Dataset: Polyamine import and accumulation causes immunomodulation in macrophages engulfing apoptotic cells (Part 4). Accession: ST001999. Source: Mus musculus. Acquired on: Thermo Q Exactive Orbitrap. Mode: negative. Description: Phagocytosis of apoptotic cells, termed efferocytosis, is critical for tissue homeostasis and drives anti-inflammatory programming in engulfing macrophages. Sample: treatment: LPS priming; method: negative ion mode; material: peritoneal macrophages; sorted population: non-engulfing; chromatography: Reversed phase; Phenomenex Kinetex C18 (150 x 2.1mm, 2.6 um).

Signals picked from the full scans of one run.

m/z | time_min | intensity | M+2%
554.027 | 0.55 | 7.0e4 | -
708.056 | 0.55 | 7.0e4 | -
776.018 | 0.55 | 6.8e4 | -
183.516 | 0.55 | 6.4e4 | -
265.008 | 0.55 | 6.1e4 | -
192.958 | 0.55 | 5.1e4 | -
411.029 | 0.55 | 4.4e4 | -
88.039 | 0.55 | 4.4e4 | -
176.992 | 0.55 | 4.4e4 | -
345.025 | 0.55 | 4.2e4 | -
663.060 | 0.55 | 4.1e4 | -
910.940 | 0.55 | 4.0e4 | -
545.034 | 0.55 | 3.6e4 | -
494.968 | 0.55 | 2.4e5 | -
449.974 | 0.55 | 2.1e5 | 46
134.864 | 0.55 | 2.0e5 | -
592.025 | 0.55 | 1.9e5 | -
284.032 | 0.55 | 1.8e5 | -
329.950 | 0.55 | 1.7e5 | -
525.987 | 0.55 | 1.6e5 | -
280.962 | 0.55 | 1.5e5 | -
396.992 | 0.55 | 1.3e5 | -
313.052 | 0.55 | 1.2e5 | -
500.930 | 0.55 | 1.1e5 | -
365.006 | 0.55 | 1.1e5 | -
167.835 | 0.55 | 9.2e4 | -
447.977 | 0.55 | 9.0e4 | -
327.014 | 0.55 | 8.6e4 | -
503.955 | 0.55 | 8.5e4 | -
211.987 | 0.55 | 7.5e4 | -
659.987 | 0.55 | 7.2e4 | -
247.093 | 0.55 | 6.9e4 | -
668.973 | 0.55 | 6.4e4 | -
892.967 | 0.55 | 6.4e4 | -
405.978 | 0.55 | 6.2e4 | -
448.973 | 0.55 | 6.0e4 | -
330.094 | 0.55 | 5.9e4 | -
610.998 | 0.55 | 5.2e4 | -
271.024 | 0.55 | 4.8e4 | -
169.975 | 0.55 | 4.7e4 | -
380.015 | 0.55 | 4.6e4 | -
305.062 | 0.55 | 4.5e4 | -
82.258 | 0.55 | 4.2e4 | -
335.047 | 0.55 | 4.2e4 | -
178.943 | 0.55 | 3.7e4 | -
272.033 | 0.55 | 3.5e4 | -
660.907 | 0.56 | 2.0e5 | -
210.863 | 0.56 | 1.7e5 | -
152.985 | 0.56 | 1.5e5 | -
174.828 | 0.56 | 1.4e5 | -
130.956 | 0.56 | 1.1e5 | -
238.891 | 0.56 | 1.1e5 | -
259.022 | 0.56 | 1.0e5 | -
454.966 | 0.56 | 1.0e5 | -
136.862 | 0.56 | 9.8e4 | -
268.861 | 0.56 | 9.5e4 | -
378.938 | 0.56 | 8.6e4 | -
777.013 | 0.56 | 8.2e4 | -
438.917 | 0.56 | 6.2e4 | -
168.913 | 0.56 | 5.9e4 | -
682.034 | 0.56 | 5.8e4 | -
717.961 | 0.56 | 5.8e4 | -
273.073 | 0.56 | 5.5e4 | -
171.830 | 0.56 | 5.3e4 | -
391.008 | 0.56 | 5.1e4 | -
123.901 | 0.56 | 4.9e4 | -
190.855 | 0.56 | 4.8e4 | -
544.458 | 0.56 | 4.4e4 | -
682.890 | 0.56 | 3.4e4 | -
245.077 | 0.57 | 2.3e5 | -
389.050 | 0.57 | 2.0e5 | -
543.958 | 0.57 | 1.9e5 | -
130.050 | 0.57 | 1.7e5 | -
427.927 | 0.57 | 1.2e5 | -
592.945 | 0.57 | 1.1e5 | -
464.953 | 0.57 | 9.5e4 | -
169.833 | 0.57 | 9.5e4 | -
330.861 | 0.57 | 8.6e4 | -
402.953 | 0.57 | 7.7e4 | -
72.771 | 0.57 | 7.3e4 | -
187.071 | 0.57 | 5.8e4 | -
680.876 | 0.57 | 5.5e4 | -
172.008 | 0.57 | 5.5e4 | -
397.911 | 0.57 | 5.3e4 | -
402.995 | 0.57 | 4.7e4 | -
269.009 | 0.57 | 4.1e4 | -
337.020 | 0.57 | 3.8e4 | -
270.858 | 0.57 | 3.2e4 | -
98.954 | 0.57 | 2.2e5 | -
134.949 | 0.57 | 1.6e5 | -
160.024 | 0.57 | 1.5e5 | -
641.934 | 0.57 | 1.2e5 | -
580.903 | 0.57 | 7.0e4 | -
145.539 | 0.57 | 5.7e4 | -
553.942 | 0.57 | 5.0e4 | -
175.024 | 0.57 | 4.7e4 | -
216.070 | 0.57 | 4.4e4 | -
171.076 | 0.57 | 4.4e4 | -
420.926 | 0.57 | 3.9e4 | -
97.958 | 0.57 | 3.8e4 | -
